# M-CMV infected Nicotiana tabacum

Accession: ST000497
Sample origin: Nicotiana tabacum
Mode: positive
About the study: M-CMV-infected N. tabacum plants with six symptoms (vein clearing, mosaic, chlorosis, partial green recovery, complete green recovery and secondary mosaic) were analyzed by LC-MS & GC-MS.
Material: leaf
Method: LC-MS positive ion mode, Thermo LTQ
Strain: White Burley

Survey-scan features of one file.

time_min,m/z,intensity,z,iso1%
6.06,892.4,9.9e3,-,-
6.06,151.2,9.8e3,-,-
6.06,783.6,2.4e4,-,-
6.06,878.8,2.4e4,-,-
6.06,655.8,2.1e4,-,-
6.06,865.5,1.6e4,-,-
6.06,883.7,1.5e4,-,-
6.06,746.8,1.1e4,-,-
6.06,669.7,1.1e4,-,-
6.06,672.7,9.0e3,-,-
6.07,904.7,5.1e4,1,76
6.07,909.7,4.1e4,-,-
6.07,682.5,2.4e4,-,-
6.07,756.7,2.2e4,-,-
6.07,759.8,2.2e4,-,-
6.07,970.9,1.9e4,1,95
6.07,627.6,1.8e4,-,-
6.07,617.8,1.6e4,-,-
6.07,892.8,1.5e4,-,-
6.07,902.7,1.5e4,-,-
6.07,743.8,1.5e4,-,-
6.07,896.8,1.5e4,-,-
6.07,927.7,1.4e4,-,-
6.07,833.0,1.2e4,-,-
6.07,844.9,1.2e4,-,-
6.07,745.7,1.2e4,-,-
6.07,637.7,1.2e4,-,-
6.07,891.9,1.1e4,-,-
6.07,753.8,1.1e4,-,-
6.07,674.5,1.1e4,-,-
6.07,751.7,1.1e4,-,-
6.07,898.9,1.1e4,-,-
6.07,399.5,9.5e3,-,-
6.07,429.6,9.5e3,-,-
6.07,299.5,9.5e3,-,-
6.07,573.3,9.5e3,-,-
6.07,665.7,9.4e3,-,-
6.08,930.0,3.0e4,1,79
6.08,704.9,2.9e4,-,-
6.08,772.6,2.9e4,-,-
